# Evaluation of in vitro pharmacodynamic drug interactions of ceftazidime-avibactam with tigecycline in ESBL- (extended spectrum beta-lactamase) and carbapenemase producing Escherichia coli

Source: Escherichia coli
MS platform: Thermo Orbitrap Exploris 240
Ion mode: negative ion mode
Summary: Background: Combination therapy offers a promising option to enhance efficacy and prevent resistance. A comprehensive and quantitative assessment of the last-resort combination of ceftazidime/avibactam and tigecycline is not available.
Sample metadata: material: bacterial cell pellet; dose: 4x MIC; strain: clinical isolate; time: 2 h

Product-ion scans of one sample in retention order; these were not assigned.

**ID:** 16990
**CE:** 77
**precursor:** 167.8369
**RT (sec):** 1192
m/z;abundance (%)
56.0854;6
63.0171;6
68.4082;6
71.7990;6
85.2915;5
92.5485;6
132.8681;100
140.5995;5

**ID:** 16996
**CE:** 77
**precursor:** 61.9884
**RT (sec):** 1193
m/z;abundance (%)
45.9935;7
61.9885;100

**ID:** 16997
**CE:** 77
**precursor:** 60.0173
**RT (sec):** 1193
m/z;abundance (%)
59.9854;1
60.0173;100

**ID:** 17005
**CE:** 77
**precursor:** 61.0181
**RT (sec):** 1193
m/z;abundance (%)
60.9933;2
61.0182;100

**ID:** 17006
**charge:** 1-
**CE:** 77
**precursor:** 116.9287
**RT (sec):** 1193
m/z;abundance (%)
70.0002;1
90.0097;5
99.9259;34
116.9287;100

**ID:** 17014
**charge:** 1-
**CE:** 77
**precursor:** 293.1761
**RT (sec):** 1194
m/z;abundance (%)
71.0139;6
96.9604;4
192.1163;7
193.1595;3
220.1470;48
221.1550;100
236.1056;66
293.1796;6

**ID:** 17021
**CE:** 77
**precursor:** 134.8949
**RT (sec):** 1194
m/z;abundance (%)
99.9263;14
134.8949;100

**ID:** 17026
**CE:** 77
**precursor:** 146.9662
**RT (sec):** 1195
m/z;abundance (%)
45.9935;4
61.9885;100
105.0457;5
120.0573;5

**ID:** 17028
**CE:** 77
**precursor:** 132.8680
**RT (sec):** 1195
m/z;abundance (%)
43.0205;5
65.0147;13
106.0415;16
132.8680;100

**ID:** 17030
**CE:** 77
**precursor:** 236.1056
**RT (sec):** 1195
m/z;abundance (%)
87.9463;27
99.9261;33
116.9291;35
177.0914;55
180.2094;28
192.1161;40
236.1064;100

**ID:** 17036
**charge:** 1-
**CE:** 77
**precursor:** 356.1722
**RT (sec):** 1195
m/z;abundance (%)
61.9882;100
62.9849;83
95.1020;100
258.0872;83

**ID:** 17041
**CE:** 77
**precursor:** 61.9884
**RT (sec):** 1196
m/z;abundance (%)
45.9935;7
61.9885;100

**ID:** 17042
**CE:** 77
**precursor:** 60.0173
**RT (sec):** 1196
m/z;abundance (%)
59.9855;1
60.0173;100

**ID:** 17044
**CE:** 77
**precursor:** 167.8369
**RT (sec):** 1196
m/z;abundance (%)
40.3155;6
132.8683;100
145.2986;6
167.8372;12

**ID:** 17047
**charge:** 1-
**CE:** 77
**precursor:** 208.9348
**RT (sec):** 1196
m/z;abundance (%)
54.7743;71
65.2673;86
68.2781;68
69.3439;68
86.3140;86
95.4085;100
124.0142;80

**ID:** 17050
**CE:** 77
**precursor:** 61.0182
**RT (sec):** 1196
m/z;abundance (%)
60.9933;2
61.0182;100

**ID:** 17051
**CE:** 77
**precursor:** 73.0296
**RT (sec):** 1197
m/z;abundance (%)
62.7820;2
73.0296;100

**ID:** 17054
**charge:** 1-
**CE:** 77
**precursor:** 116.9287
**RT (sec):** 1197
m/z;abundance (%)
44.2958;2
46.8324;2
48.2008;2
60.4300;2
62.7117;1
89.7916;1
90.0098;2
99.9260;35
116.9287;100

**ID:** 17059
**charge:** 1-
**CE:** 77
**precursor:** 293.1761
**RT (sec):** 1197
m/z;abundance (%)
71.0140;7
96.9605;4
192.1160;7
220.1472;48
221.1550;100
236.1057;67
274.8813;3
293.1794;4

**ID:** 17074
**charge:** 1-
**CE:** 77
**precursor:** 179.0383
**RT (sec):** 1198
m/z;abundance (%)
44.6623;92
46.8314;84
64.9426;100
82.2569;80
134.6235;79
142.8447;83

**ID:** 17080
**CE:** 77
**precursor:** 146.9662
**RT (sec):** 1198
m/z;abundance (%)
41.7676;4
52.9079;4
52.9114;4
58.8434;3
61.9885;100
114.2638;4

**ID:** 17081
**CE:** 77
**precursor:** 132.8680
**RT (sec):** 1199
m/z;abundance (%)
43.3865;6
43.8062;6
50.9698;6
65.0148;7
94.2293;6
132.8681;100

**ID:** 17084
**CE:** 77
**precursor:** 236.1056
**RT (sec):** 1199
m/z;abundance (%)
116.9289;46
177.0922;94
192.1159;52
236.1056;100

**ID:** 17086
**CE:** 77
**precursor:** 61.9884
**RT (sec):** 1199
m/z;abundance (%)
45.9935;7
61.9885;100

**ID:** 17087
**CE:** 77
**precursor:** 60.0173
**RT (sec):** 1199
m/z;abundance (%)
59.9855;1
60.0173;100

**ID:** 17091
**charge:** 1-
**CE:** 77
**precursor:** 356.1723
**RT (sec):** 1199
m/z;abundance (%)
50.0330;85
57.0533;95
77.0251;91
237.8723;100
243.7625;90

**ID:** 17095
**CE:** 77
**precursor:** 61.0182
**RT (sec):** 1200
m/z;abundance (%)
60.9932;2
61.0182;100

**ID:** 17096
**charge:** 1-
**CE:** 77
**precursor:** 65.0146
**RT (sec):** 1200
m/z;abundance (%)
40.0663;1
65.0146;100

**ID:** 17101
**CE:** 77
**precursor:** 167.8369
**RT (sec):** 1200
m/z;abundance (%)
51.8664;6
96.7235;6
103.2367;6
126.0046;7
132.8681;100
167.8368;12

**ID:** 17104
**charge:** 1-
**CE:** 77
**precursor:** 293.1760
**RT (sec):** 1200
m/z;abundance (%)
71.0140;4
192.1162;7
220.1472;49
221.1551;100
236.1058;62
274.8807;4
293.1790;5

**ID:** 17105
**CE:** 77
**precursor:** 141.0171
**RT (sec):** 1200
m/z;abundance (%)
59.0139;100
